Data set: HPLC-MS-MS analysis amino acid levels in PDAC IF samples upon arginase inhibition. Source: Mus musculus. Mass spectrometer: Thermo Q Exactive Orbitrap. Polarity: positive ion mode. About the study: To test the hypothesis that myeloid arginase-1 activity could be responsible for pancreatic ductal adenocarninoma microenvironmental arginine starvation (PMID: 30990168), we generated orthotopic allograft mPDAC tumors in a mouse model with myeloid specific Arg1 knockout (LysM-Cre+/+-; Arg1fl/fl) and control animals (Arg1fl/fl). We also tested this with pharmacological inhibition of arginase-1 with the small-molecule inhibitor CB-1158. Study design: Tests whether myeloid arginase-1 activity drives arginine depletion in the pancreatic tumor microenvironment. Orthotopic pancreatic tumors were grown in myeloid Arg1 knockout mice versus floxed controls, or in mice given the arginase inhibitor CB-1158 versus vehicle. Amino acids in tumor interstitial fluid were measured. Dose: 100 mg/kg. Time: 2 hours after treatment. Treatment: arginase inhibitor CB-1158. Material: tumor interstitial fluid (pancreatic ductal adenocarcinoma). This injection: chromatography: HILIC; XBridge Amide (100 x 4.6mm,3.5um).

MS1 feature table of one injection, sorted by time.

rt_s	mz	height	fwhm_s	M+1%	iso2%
419	133.072	3.1e4	12	-	-
420	233.152	6.3e4	11	-	-
420	314.180	4.6e4	11	-	-
420	310.131	2.7e4	11	-	-
422	173.081	1.4e5	11	-	-
422	181.037	7.8e4	17	-	-
422	102.128	4.5e4	8	-	-
422	88.063	2.9e4	12	-	-
423	338.049	2.7e5	12	-	-
423	177.043	2.5e5	14	-	-
423	179.040	2.3e5	14	-	-
423	340.046	1.7e5	12	-	-
423	336.052	1.5e5	12	-	-
423	173.092	1.2e5	13	-	-
423	285.046	1.0e5	12	-	-
423	283.049	7.5e4	12	-	-
423	342.043	6.2e4	11	-	-
423	287.044	6.0e4	11	-	-
425	130.050	8.0e5	16	5	-
425	144.065	3.7e5	22	-	-
425	158.081	2.9e5	23	-	-
425	147.076	2.8e5	16	-	-
425	364.195	9.9e4	13	-	-
425	219.122	8.5e4	26	-	-
425	436.253	5.2e4	32	-	-
425	159.051	4.3e4	9	-	-
425	189.087	4.0e4	12	-	-
425	124.039	2.9e4	9	-	-
425	174.076	2.9e4	8	-	-
426	191.048	7.9e5	9	-	-
426	120.069	1.9e5	19	-	-
426	135.066	1.6e5	16	-	-
426	159.076	1.5e5	19	-	-
426	171.076	1.4e5	15	-	-
426	148.060	1.0e5	19	-	-
426	201.112	9.3e4	44	-	-
426	204.123	7.2e4	28	-	-
426	253.128	5.2e4	6	-	-
426	182.081	4.9e4	13	-	-
428	276.180	7.5e5	9	14	-
428	138.043	4.3e5	7	-	-
428	113.107	2.9e5	52	-	-
428	60.064	2.0e5	24	-	-
428	106.086	1.7e5	12	-	-
428	270.085	1.6e5	6	-	-
428	169.061	1.6e5	9	-	-
428	219.079	1.3e5	6	-	-
428	270.154	1.2e5	7	-	-
428	222.097	1.1e5	16	-	-
428	130.061	1.0e5	6	-	-
428	204.086	9.7e4	15	-	-
428	185.164	8.9e4	17	-	-
428	154.072	6.9e4	4	-	-
428	170.117	6.3e4	27	-	-
428	186.076	6.3e4	9	-	-
428	190.107	4.9e4	23	-	-
428	288.180	4.2e4	6	-	-
428	161.092	4.0e4	9	-	-
429	111.081	4.3e5	6	-	-
429	444.193	3.5e5	6	-	-
429	218.186	1.6e5	7	-	-
429	332.095	1.2e5	6	-	-
429	177.102	9.2e4	10	-	-
429	271.074	9.1e4	6	-	-
429	170.060	8.8e4	7	-	-
429	86.060	7.8e4	72	-	-
429	153.041	6.4e4	6	-	-
429	275.110	6.0e4	6	-	-
431	146.060	4.5e5	10	11	-
431	159.092	4.3e5	9	-	-
431	155.087	4.1e5	16	-	-
431	144.080	3.4e5	10	-	-
431	402.211	2.4e5	6	-	-
431	132.081	2.2e5	14	-	-
431	206.095	2.0e5	9	-	-
431	303.065	1.9e5	7	-	-
431	246.170	1.4e5	13	-	-
431	159.028	1.0e5	17	-	-
431	326.145	8.2e4	6	-	-
431	281.008	7.5e4	6	-	-
431	195.098	7.0e4	17	-	-
431	107.049	6.3e4	6	-	-
431	337.142	5.2e4	6	-	-
431	141.102	4.7e4	10	-	-
431	125.076	4.6e4	29	-	-
431	371.300	3.7e4	6	-	-
432	130.065	7.6e5	10	-	-
432	169.084	6.6e5	7	-	-
432	229.154	5.4e5	13	13	-
432	118.065	3.6e5	10	-	-
432	243.053	3.6e5	10	-	-
432	140.079	3.1e5	8	-	-
432	174.107	3.0e5	8	-	-
432	278.170	2.9e5	8	-	-
432	158.090	2.9e5	8	-	-
432	152.107	2.8e5	8	-	-
432	167.083	2.7e5	8	-	-
432	199.116	2.7e5	8	-	-
432	190.086	2.5e5	8	-	-
432	265.034	2.3e5	9	-	-
432	249.061	2.2e5	7	-	-
432	131.049	2.2e5	8	-	-
432	274.081	2.1e5	8	-	-
432	289.186	1.8e5	6	-	-
432	149.059	1.8e5	11	-	-
432	231.084	1.6e5	8	-	-
432	103.054	1.5e5	8	-	-
432	264.054	1.4e5	8	-	-
432	231.134	1.3e5	7	-	-
432	174.113	9.2e4	16	-	-
432	198.095	8.1e4	7	-	-
432	312.036	8.0e4	7	-	-
432	252.025	7.0e4	11	-	-
432	432.730	6.7e4	13	-	-
432	198.052	6.7e4	27	-	-
432	121.100	5.3e4	11	-	-
432	123.084	4.2e4	10	-	-
432	168.123	4.2e4	10	-	-
432	149.071	3.8e4	32	-	-
434	242.099	7.4e5	10	-	-
434	139.112	6.5e5	11	-	-
434	217.140	6.0e5	10	-	-
434	258.073	5.4e5	10	-	-
434	190.996	2.6e5	8	-	-
434	209.102	2.4e5	8	-	-
434	236.051	2.4e5	7	-	-
434	207.112	2.1e5	13	-	-
434	114.072	2.0e5	8	-	-
434	170.081	1.5e5	10	-	-
434	210.050	1.4e5	7	-	-
434	226.024	1.2e5	11	-	-
434	247.057	1.2e5	8	-	-
434	226.128	1.2e5	10	-	-
434	75.057	1.0e5	33	-	-
434	197.960	8.5e4	30	-	-
434	338.967	6.8e4	8	-	-
434	244.190	6.4e4	36	-	-
434	106.050	4.4e4	20	-	-
434	127.098	4.4e4	7	-	-
435	175.001	2.5e5	18	-	-
435	176.126	1.2e5	11	-	-
435	166.097	1.1e5	14	-	-
435	408.177	7.7e4	8	-	-
435	230.033	7.3e4	8	-	-
435	255.119	5.8e4	11	-	-
435	324.158	5.5e4	10	-	-
436	139.128	2.8e5	10	-	-
436	192.065	2.0e5	11	-	-
436	271.096	1.6e5	10	-	-
436	418.204	1.3e5	8	-	-
436	381.179	1.1e5	6	-	-
436	121.974	9.6e4	41	-	-
436	186.112	6.1e4	24	-	-
436	432.237	5.9e4	11	-	-
436	169.097	4.5e4	22	-	-
438	80.948	4.4e5	37	-	-
438	305.162	3.0e5	10	-	-
438	317.218	2.0e5	8	-	-
438	318.191	1.8e5	14	-	-
438	139.181	1.7e5	9	-	-
438	223.034	1.3e5	7	-	-
438	217.118	1.1e5	9	-	-
438	200.164	1.0e5	21	-	-
438	332.146	9.3e4	6	-	-
438	136.076	9.2e4	13	-	-
438	160.097	8.7e4	25	-	-
438	131.397	8.2e4	10	-	-
438	139.885	7.3e4	7	-	-
438	147.112	7.0e4	28	-	-
438	267.989	6.9e4	7	-	-
438	184.181	6.6e4	20	-	-
438	410.717	6.5e4	10	-	-
438	180.101	6.3e4	14	-	-
438	157.097	6.2e4	24	-	-
438	304.166	4.9e4	10	-	-
438	228.812	4.8e4	10	-	-
438	301.186	4.7e4	8	-	-
438	230.810	3.8e4	8	-	-
438	124.039	3.8e4	18	-	-
439	146.117	7.3e5	9	-	-
439	201.052	7.0e5	8	-	-
439	374.193	5.6e5	10	-	-
439	273.048	5.1e5	14	-	-
439	381.210	4.7e5	15	9	-
439	132.110	3.7e5	10	-	-
439	287.062	3.5e5	14	-	-
439	319.010	2.2e5	19	-	-
439	100.076	2.1e5	27	-	-
439	132.085	2.1e5	21	-	-
439	246.206	2.0e5	29	-	-
439	301.151	1.9e5	10	-	-
439	346.331	1.7e5	25	-	-
439	228.196	1.6e5	29	-	-
439	259.165	1.4e5	10	-	-
439	279.133	1.2e5	11	-	-
439	257.074	1.1e5	10	-	-
439	275.171	1.0e5	7	-	-
439	260.990	9.7e4	6	-	-
439	129.066	9.6e4	43	-	-
439	412.140	8.5e4	10	-	-
439	170.854	8.2e4	18	-	-
439	252.015	7.7e4	11	-	-
439	217.068	7.3e4	9	-	-
439	187.036	6.8e4	11	-	-
439	395.194	6.7e4	17	-	-
439	172.119	6.6e4	23	-	-
439	422.194	6.4e4	20	-	-
439	360.995	6.4e4	7	-	-
439	213.123	5.4e4	40	-	-
439	183.112	5.3e4	20	-	-
439	127.016	5.1e4	7	-	-
439	246.784	4.9e4	11	-	-
439	337.142	3.7e4	9	-	-
441	230.138	5.8e5	8	13	-
441	307.122	5.7e5	16	-	-
441	303.036	5.6e5	16	7	-
441	104.070	3.7e5	37	-	-
441	262.201	2.1e5	25	-	-
441	331.988	1.5e5	15	59	-
441	172.096	1.3e5	15	-	-
441	470.369	1.1e5	7	-	-
441	419.157	8.6e4	14	-	-
441	102.091	8.5e4	33	-	-
441	204.170	5.6e4	6	-	-
441	375.097	5.3e4	18	-	-
442	266.074	8.0e5	10	11	-
442	187.057	2.9e5	8	-	-
442	487.177	2.1e5	6	-	-
442	139.058	2.0e5	20	-	-
442	203.031	1.8e5	8	-	-
442	182.102	1.4e5	9	-	-
442	219.136	1.2e5	8	-	-
442	153.066	4.8e4	31	-	-
442	280.096	4.5e4	15	-	-
443	91.052	1.2e5	21	-	-
443	240.120	7.0e4	10	-	-
443	226.047	3.6e4	8	-	-
445	132.098	7.1e5	6	-	-
445	246.133	4.5e5	8	13	-
445	148.097	4.5e5	11	-	-
445	112.112	2.3e5	23	-	-
445	284.046	1.6e5	8	-	-
445	375.197	1.4e5	17	-	-
445	303.149	1.1e5	10	-	-
445	308.125	9.1e4	16	-	-
445	135.088	7.7e4	36	-	-
445	160.181	5.8e4	10	-	-
445	236.149	3.7e4	10	-	-
445	441.139	2.9e4	8	-	-
446	138.122	7.7e5	11	-	-
446	276.180	3.9e5	10	13	-
446	91.107	2.8e5	18	-	-
446	137.112	2.7e5	18	-	-
446	132.120	1.9e5	6	-	-
446	278.113	1.8e5	11	-	-
446	91.113	1.4e5	28	-	-
446	74.087	1.2e5	10	-	-
446	368.181	1.1e5	13	-	-
446	256.095	1.0e5	14	-	-
446	221.092	9.9e4	13	-	-
446	274.164	9.5e4	11	-	-
446	114.055	9.3e4	24	-	-
446	237.086	8.5e4	13	-	-
446	297.107	7.3e4	17	-	-
446	167.012	6.9e4	17	-	-
446	127.123	6.9e4	29	-	-
446	227.222	5.5e4	21	-	-
446	165.135	5.4e4	19	-	-
446	349.186	3.8e4	11	-	-
448	192.039	5.0e5	10	-	-
448	176.066	4.0e5	10	-	-
448	188.175	2.5e5	14	-	-
448	210.267	1.0e5	17	-	-
448	147.162	1.0e5	20	-	-
448	223.273	1.0e5	13	-	-
448	300.095	9.6e4	8	-	-
448	69.070	7.7e4	10	-	-
448	319.089	5.9e4	7	-	-
448	123.092	5.2e4	11	-	-
448	257.015	4.8e4	7	-	-
448	227.069	4.6e4	17	-	-
449	199.057	7.5e5	10	-	-
449	183.083	6.4e5	10	-	-
449	211.273	6.3e5	16	12	-
449	215.030	2.3e5	10	-	-
449	138.105	2.1e5	13	-	-
449	214.948	1.7e5	9	-	-
449	208.013	1.7e5	9	-	-
449	218.033	1.5e5	30	-	-
449	198.974	1.3e5	9	-	-
449	262.068	7.5e4	6	-	-
449	154.215	7.1e4	10	-	-
449	293.078	6.5e4	17	-	-
449	222.097	6.3e4	17	-	-
449	90.977	6.3e4	20	-	-
449	116.891	5.8e4	28	-	-
449	93.065	5.8e4	49	-	-
449	357.045	4.2e4	7	-	-
449	111.055	3.5e4	6	-	-
450	166.950	5.2e5	31	-	-
450	114.893	3.1e5	38	-	-
450	260.053	3.0e5	11	-	-
450	98.919	2.8e5	40	-	-
450	61.029	2.1e5	42	-	-
450	244.079	2.1e5	13	-	-
450	192.102	1.9e5	10	-	-
450	322.054	1.7e5	10	-	-
450	190.155	1.6e5	13	-	-
450	204.086	1.2e5	25	-	-
450	213.934	1.0e5	34	-	-
450	230.922	9.8e4	9	-	-
450	182.025	8.1e4	27	-	-
450	158.996	7.9e4	26	-	-
450	204.220	7.8e4	23	-	-
450	155.010	7.7e4	9	-	-
450	215.138	7.2e4	31	-	-
450	121.040	6.5e4	7	-	-
450	246.095	6.2e4	6	-	-
452	219.097	1.6e5	10	-	-
452	183.158	1.4e5	11	-	-
452	398.163	4.8e4	10	-	-
452	186.112	4.4e4	9	-	-
452	256.973	4.0e4	10	-	-
453	156.066	5.0e5	10	-	-
453	118.079	4.6e5	13	-	-
453	115.087	4.6e5	23	-	-
453	118.100	3.6e5	11	-	-
453	151.058	3.1e5	10	-	-
453	216.170	2.6e5	9	-	-
453	150.052	2.5e5	7	-	-
453	225.072	2.1e5	31	-	-
453	242.052	1.4e5	28	-	-
453	122.924	1.0e5	21	-	-
453	224.112	8.7e4	16	-	-
453	60.057	7.6e4	16	-	-
453	257.233	7.6e4	9	-	-
453	138.054	7.4e4	16	-	-
453	208.162	7.0e4	37	-	-
453	179.048	6.7e4	17	-	-
453	113.071	6.4e4	30	-	-
453	267.954	5.9e4	9	-	-
453	241.060	4.5e4	14	-	-
455	104.053	6.8e5	10	-	-
455	209.996	6.4e5	10	-	-
455	177.137	6.3e5	11	-	-
455	263.244	5.8e5	9	-	-
455	194.022	5.8e5	10	-	-
455	157.071	5.7e5	10	-	-
455	155.075	5.4e5	11	-	-
455	284.098	4.8e5	10	-	-
455	231.983	4.1e5	10	-	-
455	245.233	4.0e5	17	-	-
455	255.184	3.3e5	7	-	-
455	140.044	3.3e5	11	-	-
455	254.040	2.6e5	10	-	-
455	186.995	2.5e5	20	-	-
455	157.078	2.3e5	11	-	-
455	176.149	2.0e5	10	-	-
455	291.995	1.7e5	14	-	-
455	294.929	1.7e5	20	-	-
455	206.077	1.6e5	48	-	-
455	157.064	1.6e5	13	-	-
455	295.066	1.5e5	10	-	-
455	276.022	1.4e5	10	-	-
455	107.065	1.4e5	11	-	-
455	285.982	1.2e5	10	-	-
455	306.080	1.2e5	9	-	-
455	343.069	1.2e5	6	-	-
455	238.062	1.2e5	10	-	-
455	289.052	1.1e5	9	-	-
455	273.968	1.1e5	9	-	-
455	248.026	1.1e5	9	-	-
455	168.949	1.1e5	20	-	-
455	191.150	1.1e5	6	-	-
455	289.942	1.0e5	6	-	-
455	258.170	9.8e4	11	-	-
455	218.007	9.3e4	9	-	-
455	176.226	9.2e4	10	-	-
455	314.061	8.7e4	9	-	-
455	234.917	8.7e4	18	-	-
455	333.021	8.0e4	6	-	-
455	308.047	7.8e4	10	-	-
455	297.990	7.7e4	14	-	-
455	180.987	6.8e4	14	-	-
455	252.972	6.7e4	18	-	-
455	111.059	6.5e4	9	-	-
455	275.965	6.3e4	6	-	-
455	311.034	6.0e4	9	-	-
455	97.991	4.0e4	13	-	-
456	320.301	8.0e5	9	14	-
456	199.039	6.2e5	27	9	-
456	225.970	2.4e5	10	-	-
456	146.019	2.3e5	24	-	-
456	262.981	1.5e5	18	-	-
456	200.996	1.3e5	41	-	-
456	106.046	1.2e5	20	-	-
456	298.012	1.0e5	7	-	-
456	63.017	9.6e4	9	-	-
456	270.008	7.2e4	9	-	-
456	233.982	6.5e4	7	-	-
